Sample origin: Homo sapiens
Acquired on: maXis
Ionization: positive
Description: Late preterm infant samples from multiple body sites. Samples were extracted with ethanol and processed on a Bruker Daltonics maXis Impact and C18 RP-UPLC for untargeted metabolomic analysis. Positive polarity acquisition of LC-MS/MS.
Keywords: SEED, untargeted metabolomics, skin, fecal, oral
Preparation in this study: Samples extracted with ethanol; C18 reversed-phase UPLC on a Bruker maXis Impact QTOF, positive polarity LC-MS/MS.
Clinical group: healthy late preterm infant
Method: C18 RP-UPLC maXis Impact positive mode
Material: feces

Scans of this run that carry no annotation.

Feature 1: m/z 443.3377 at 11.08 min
179.070 | 3; 259.032 | 3; 287.100 | 2; 315.096 | 7; 333.112 | 4; 343.168 | 4; 389.173 | 7; 441.317 | 4; 443.337 | 100

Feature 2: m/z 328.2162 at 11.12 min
115.965 | 39; 116.972 | 55; 118.968 | 30; 149.060 | 23; 210.884 | 42; 215.891 | 30; 217.886 | 21; 220.870 | 32; 228.896 | 70; 230.891 | 24; 233.901 | 100; 235.896 | 69; 238.878 | 70; 240.877 | 36; 243.884 | 25; 251.912 | 81; 253.908 | 42; 256.888 | 37; 258.886 | 24; 261.895 | 59; 263.890 | 32; 279.905 | 27

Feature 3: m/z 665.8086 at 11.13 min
115.076 | 37; 117.092 | 74; 157.122 | 30; 175.134 | 31; 186.123 | 42; 313.200 | 28; 331.208 | 27; 380.247 | 28; 387.242 | 24; 389.254 | 56; 409.270 | 43; 409.771 | 33; 438.296 | 65; 445.278 | 32; 447.295 | 63; 467.315 | 51; 496.839 | 35; 505.336 | 49; 563.381 | 49; 621.423 | 51; 622.420 | 23; 663.470 | 100

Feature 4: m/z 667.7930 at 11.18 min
117.091 | 8; 157.122 | 4; 175.133 | 4; 186.125 | 3; 233.175 | 4; 313.201 | 5; 380.246 | 5; 389.253 | 7; 409.268 | 8; 438.292 | 6; 438.792 | 4; 447.296 | 12; 467.316 | 9; 467.813 | 4; 496.333 | 7; 505.338 | 11; 525.352 | 4; 563.379 | 11; 564.387 | 3; 621.421 | 10; 622.423 | 3; 667.796 | 100

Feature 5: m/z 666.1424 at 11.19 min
99.081 | 33; 115.075 | 31; 117.092 | 77; 175.134 | 39; 186.126 | 27; 313.198 | 44; 351.224 | 25; 380.245 | 48; 389.253 | 100; 409.269 | 52; 409.771 | 28; 438.292 | 64; 438.794 | 42; 447.295 | 85; 448.298 | 32; 467.310 | 54; 496.330 | 33; 496.834 | 24; 505.339 | 83; 554.373 | 27; 563.379 | 92; 621.421 | 75

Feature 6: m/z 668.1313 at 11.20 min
117.092 | 14; 157.122 | 5; 175.132 | 6; 313.200 | 9; 351.226 | 7; 371.242 | 6; 380.249 | 12; 380.752 | 5; 389.251 | 12; 409.275 | 17; 438.293 | 9; 438.794 | 5; 447.297 | 17; 467.311 | 12; 496.332 | 10; 496.834 | 6; 505.335 | 16; 525.355 | 6; 563.380 | 11; 621.421 | 12; 622.423 | 5; 668.129 | 100

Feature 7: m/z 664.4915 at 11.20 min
99.080 | 31; 117.092 | 96; 175.134 | 48; 186.125 | 44; 351.228 | 30; 371.244 | 39; 380.252 | 42; 389.253 | 92; 409.267 | 72; 409.768 | 30; 438.289 | 49; 438.792 | 33; 447.296 | 90; 467.313 | 45; 467.815 | 35; 496.336 | 59; 505.339 | 100; 506.339 | 41; 525.352 | 46; 563.378 | 73; 564.376 | 32; 621.421 | 91

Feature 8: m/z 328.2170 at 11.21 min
115.965 | 38; 116.972 | 41; 118.967 | 24; 133.974 | 20; 210.886 | 24; 215.890 | 35; 220.872 | 32; 228.895 | 63; 230.887 | 28; 233.901 | 100; 235.898 | 56; 238.880 | 60; 240.876 | 30; 243.887 | 28; 246.904 | 18; 251.912 | 62; 253.908 | 28; 256.891 | 44; 258.888 | 24; 261.896 | 61; 263.892 | 48; 279.907 | 25

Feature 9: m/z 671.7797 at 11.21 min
174.071 | 10; 203.098 | 11; 207.018 | 5; 232.115 | 12; 249.066 | 11; 261.137 | 7; 305.093 | 5; 307.109 | 6; 365.143 | 9; 423.180 | 7; 481.236 | 5; 505.337 | 8; 539.280 | 7; 563.377 | 9; 621.422 | 10; 655.360 | 6; 667.465 | 6; 667.797 | 14; 668.129 | 100; 668.464 | 90; 668.797 | 49; 669.130 | 9

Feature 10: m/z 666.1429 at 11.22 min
117.091 | 79; 157.106 | 41; 175.133 | 45; 186.124 | 35; 215.147 | 26; 233.176 | 30; 313.202 | 31; 331.210 | 28; 351.227 | 28; 380.248 | 65; 389.255 | 65; 409.272 | 49; 409.769 | 29; 438.291 | 67; 447.296 | 100; 467.314 | 58; 496.334 | 64; 496.831 | 31; 505.336 | 73; 563.379 | 80; 621.421 | 77; 622.424 | 33

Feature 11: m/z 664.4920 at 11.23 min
117.092 | 68; 175.132 | 52; 186.125 | 39; 233.176 | 45; 313.201 | 33; 331.212 | 33; 351.228 | 33; 371.239 | 40; 380.251 | 60; 389.252 | 77; 409.271 | 58; 409.769 | 30; 438.292 | 68; 447.292 | 100; 448.299 | 31; 467.312 | 47; 467.814 | 43; 496.334 | 41; 505.337 | 85; 525.352 | 41; 563.381 | 75; 621.421 | 74

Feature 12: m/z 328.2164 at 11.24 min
115.964 | 27; 116.972 | 51; 118.968 | 24; 210.885 | 34; 212.881 | 16; 215.890 | 24; 220.870 | 27; 222.864 | 16; 228.895 | 58; 230.888 | 23; 233.901 | 100; 235.897 | 49; 238.880 | 61; 240.876 | 17; 243.886 | 21; 251.909 | 45; 253.907 | 31; 256.889 | 29; 258.888 | 25; 261.895 | 64; 263.892 | 33; 279.906 | 19

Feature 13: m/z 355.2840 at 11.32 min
115.964 | 10; 353.198 | 4; 355.285 | 100

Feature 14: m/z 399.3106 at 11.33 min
115.964 | 3; 116.973 | 2; 133.979 | 3; 147.120 | 2; 248.071 | 3; 250.062 | 2; 264.102 | 5; 352.681 | 11; 353.181 | 3; 353.686 | 2; 397.300 | 3; 399.310 | 100

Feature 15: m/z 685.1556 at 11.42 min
117.091 | 64; 157.119 | 28; 175.134 | 75; 233.180 | 37; 244.166 | 29; 273.190 | 28; 380.251 | 40; 389.254 | 48; 409.270 | 56; 409.773 | 36; 429.294 | 36; 447.294 | 79; 467.311 | 62; 496.333 | 57; 503.327 | 34; 505.337 | 78; 525.357 | 40; 563.377 | 88; 621.419 | 61; 622.422 | 31; 679.465 | 100; 680.466 | 44

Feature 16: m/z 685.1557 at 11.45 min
117.092 | 100; 157.105 | 44; 157.122 | 31; 186.125 | 36; 313.202 | 35; 351.232 | 40; 371.244 | 41; 380.246 | 33; 389.252 | 46; 409.268 | 53; 438.291 | 52; 447.295 | 65; 467.312 | 58; 467.812 | 32; 505.336 | 75; 506.343 | 31; 525.358 | 38; 554.373 | 34; 563.378 | 81; 621.419 | 78; 622.422 | 31; 679.463 | 81

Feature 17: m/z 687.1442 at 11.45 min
99.080 | 5; 117.091 | 10; 157.120 | 7; 273.186 | 4; 380.250 | 11; 389.253 | 13; 409.270 | 12; 438.292 | 17; 438.791 | 5; 447.295 | 19; 467.308 | 6; 496.331 | 11; 496.835 | 4; 505.336 | 7; 525.857 | 6; 554.382 | 5; 563.380 | 14; 621.426 | 9; 622.426 | 6; 679.464 | 13; 680.461 | 5; 687.142 | 100

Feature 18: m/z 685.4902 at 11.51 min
117.091 | 64; 175.134 | 48; 186.125 | 52; 233.178 | 32; 351.223 | 31; 380.250 | 49; 389.249 | 52; 409.267 | 66; 409.770 | 29; 438.287 | 71; 438.790 | 32; 447.294 | 100; 467.311 | 73; 467.810 | 33; 496.333 | 49; 496.833 | 31; 505.336 | 73; 525.352 | 35; 563.382 | 63; 621.422 | 80; 679.465 | 95; 680.467 | 34

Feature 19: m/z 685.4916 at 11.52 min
117.091 | 53; 157.106 | 32; 175.134 | 48; 186.124 | 38; 233.175 | 35; 331.209 | 30; 380.246 | 52; 380.747 | 36; 389.254 | 72; 409.268 | 59; 409.774 | 38; 438.291 | 75; 438.792 | 36; 447.296 | 100; 467.313 | 51; 496.334 | 55; 505.339 | 88; 525.356 | 40; 563.377 | 56; 621.426 | 76; 622.423 | 29; 679.462 | 87

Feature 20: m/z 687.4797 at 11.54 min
117.092 | 12; 175.133 | 8; 186.125 | 6; 313.198 | 7; 351.227 | 6; 380.249 | 13; 389.253 | 11; 409.268 | 13; 409.772 | 7; 438.292 | 14; 438.790 | 6; 447.294 | 12; 467.312 | 14; 467.814 | 6; 496.335 | 10; 496.834 | 7; 505.338 | 12; 525.357 | 9; 563.380 | 9; 621.420 | 12; 679.463 | 14; 687.477 | 100

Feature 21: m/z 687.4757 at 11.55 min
117.092 | 9; 157.104 | 6; 186.125 | 6; 313.202 | 6; 351.225 | 8; 371.241 | 6; 380.250 | 8; 389.253 | 10; 409.269 | 14; 438.292 | 13; 438.792 | 7; 447.296 | 13; 467.312 | 12; 496.334 | 10; 505.341 | 10; 525.357 | 8; 554.375 | 7; 563.382 | 11; 621.422 | 14; 679.466 | 13; 680.469 | 6; 687.477 | 100

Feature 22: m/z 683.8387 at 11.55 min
117.091 | 76; 157.104 | 38; 175.132 | 71; 233.175 | 35; 366.141 | 44; 380.247 | 68; 380.750 | 33; 389.255 | 88; 409.268 | 100; 409.770 | 45; 438.290 | 70; 447.294 | 97; 467.311 | 60; 467.818 | 41; 496.336 | 59; 496.834 | 38; 505.339 | 82; 525.352 | 39; 563.380 | 98; 564.385 | 37; 621.422 | 72; 679.464 | 90

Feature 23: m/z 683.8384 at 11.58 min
117.092 | 63; 157.104 | 33; 175.132 | 47; 186.125 | 40; 233.175 | 35; 313.199 | 44; 371.240 | 36; 380.249 | 56; 389.252 | 81; 409.270 | 55; 409.769 | 38; 438.291 | 78; 438.792 | 41; 447.296 | 97; 467.313 | 63; 467.811 | 38; 496.333 | 37; 505.335 | 64; 525.354 | 36; 563.377 | 84; 621.422 | 77; 679.466 | 100

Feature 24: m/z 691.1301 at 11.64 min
174.072 | 6; 232.115 | 8; 249.069 | 5; 307.104 | 5; 365.146 | 4; 423.184 | 7; 505.336 | 5; 597.309 | 4; 621.427 | 5; 687.139 | 17; 687.479 | 100; 687.811 | 94; 688.149 | 36; 688.479 | 11

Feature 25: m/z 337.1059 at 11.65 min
117.959 | 5; 162.989 | 5; 335.186 | 26; 337.106 | 100

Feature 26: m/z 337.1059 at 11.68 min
115.965 | 7; 335.183 | 15; 337.106 | 100

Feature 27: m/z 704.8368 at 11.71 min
115.077 | 4; 115.964 | 5; 203.098 | 5; 351.226 | 6; 365.139 | 100; 366.141 | 14; 409.263 | 5; 438.296 | 6; 447.299 | 5; 467.806 | 5; 468.312 | 5; 496.332 | 4; 503.318 | 5; 525.352 | 5; 621.427 | 6; 679.464 | 8

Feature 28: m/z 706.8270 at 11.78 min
117.091 | 8; 157.123 | 8; 186.124 | 7; 313.200 | 7; 365.137 | 78; 366.141 | 20; 371.239 | 7; 389.249 | 10; 409.270 | 12; 438.294 | 15; 447.293 | 14; 467.307 | 14; 467.815 | 8; 496.329 | 15; 496.835 | 9; 505.337 | 10; 525.354 | 10; 554.377 | 7; 563.382 | 12; 621.418 | 11; 679.464 | 11; 706.824 | 100

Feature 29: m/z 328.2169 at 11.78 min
115.964 | 31; 116.972 | 53; 118.968 | 26; 133.975 | 24; 210.883 | 28; 215.889 | 16; 220.869 | 36; 228.894 | 37; 230.890 | 20; 233.900 | 100; 235.896 | 35; 238.881 | 36; 240.875 | 18; 243.886 | 31; 251.912 | 42; 252.914 | 16; 253.906 | 37; 256.891 | 43; 258.886 | 21; 261.892 | 44; 263.892 | 34; 279.908 | 18

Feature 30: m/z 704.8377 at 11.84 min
117.091 | 35; 175.132 | 15; 351.228 | 21; 365.138 | 100; 380.252 | 27; 389.253 | 26; 390.257 | 14; 409.267 | 32; 438.290 | 43; 438.796 | 26; 447.295 | 30; 467.311 | 34; 467.811 | 16; 496.329 | 26; 496.836 | 16; 505.338 | 28; 525.353 | 25; 525.858 | 20; 563.377 | 19; 621.422 | 32; 679.460 | 26; 680.471 | 15

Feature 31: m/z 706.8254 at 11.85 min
117.091 | 8; 157.103 | 6; 175.134 | 7; 365.138 | 41; 366.140 | 7; 380.247 | 8; 389.254 | 8; 409.273 | 13; 409.774 | 6; 438.289 | 6; 438.791 | 6; 447.295 | 8; 467.311 | 10; 467.814 | 6; 496.331 | 6; 496.835 | 8; 525.352 | 6; 554.379 | 7; 563.377 | 6; 621.422 | 8; 679.465 | 7; 706.825 | 100

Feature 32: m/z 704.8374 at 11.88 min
117.091 | 31; 175.134 | 24; 186.125 | 20; 233.175 | 19; 365.138 | 100; 380.248 | 35; 380.751 | 17; 389.252 | 29; 409.269 | 42; 438.291 | 33; 438.792 | 16; 447.293 | 40; 467.313 | 36; 496.332 | 25; 505.336 | 44; 525.355 | 23; 525.855 | 17; 554.374 | 18; 563.378 | 37; 583.399 | 19; 621.425 | 37; 679.459 | 32

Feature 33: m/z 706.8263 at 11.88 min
117.091 | 8; 157.104 | 5; 175.133 | 5; 186.125 | 5; 331.206 | 4; 365.137 | 32; 366.145 | 6; 380.247 | 7; 389.255 | 9; 409.268 | 10; 438.288 | 12; 447.296 | 11; 467.311 | 8; 467.812 | 5; 496.331 | 9; 505.334 | 10; 525.353 | 6; 563.378 | 6; 621.419 | 8; 679.464 | 10; 680.466 | 5; 706.824 | 100

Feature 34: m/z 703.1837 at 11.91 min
117.092 | 55; 175.133 | 61; 186.125 | 27; 365.134 | 100; 371.241 | 28; 380.247 | 57; 389.251 | 74; 409.269 | 57; 409.770 | 36; 438.289 | 77; 438.793 | 32; 447.297 | 83; 467.313 | 72; 467.812 | 39; 496.331 | 44; 505.339 | 61; 525.355 | 41; 554.376 | 32; 563.381 | 54; 621.417 | 39; 679.465 | 77; 680.468 | 30

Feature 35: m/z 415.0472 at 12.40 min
105.033 | 38; 149.059 | 100; 150.064 | 13; 150.984 | 13; 168.996 | 7; 176.997 | 4; 195.010 | 7; 212.983 | 18; 230.995 | 5; 239.001 | 23; 265.017 | 7; 283.025 | 36; 284.030 | 5

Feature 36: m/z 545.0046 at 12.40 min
105.034 | 13; 149.059 | 37; 178.999 | 5; 197.015 | 8; 215.023 | 15; 249.046 | 5; 250.939 | 5; 267.052 | 20; 269.035 | 4; 283.025 | 5; 285.062 | 16; 318.788 | 5; 336.801 | 7; 337.103 | 67; 338.108 | 12; 371.082 | 31; 389.090 | 15; 399.076 | 100; 400.081 | 23; 417.086 | 65; 418.088 | 19

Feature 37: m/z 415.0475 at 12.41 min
105.033 | 34; 149.060 | 100; 150.063 | 9; 150.985 | 13; 168.994 | 6; 176.998 | 5; 195.011 | 10; 212.983 | 9; 220.992 | 5; 230.994 | 5; 239.001 | 16; 265.018 | 6; 283.025 | 20; 284.028 | 5
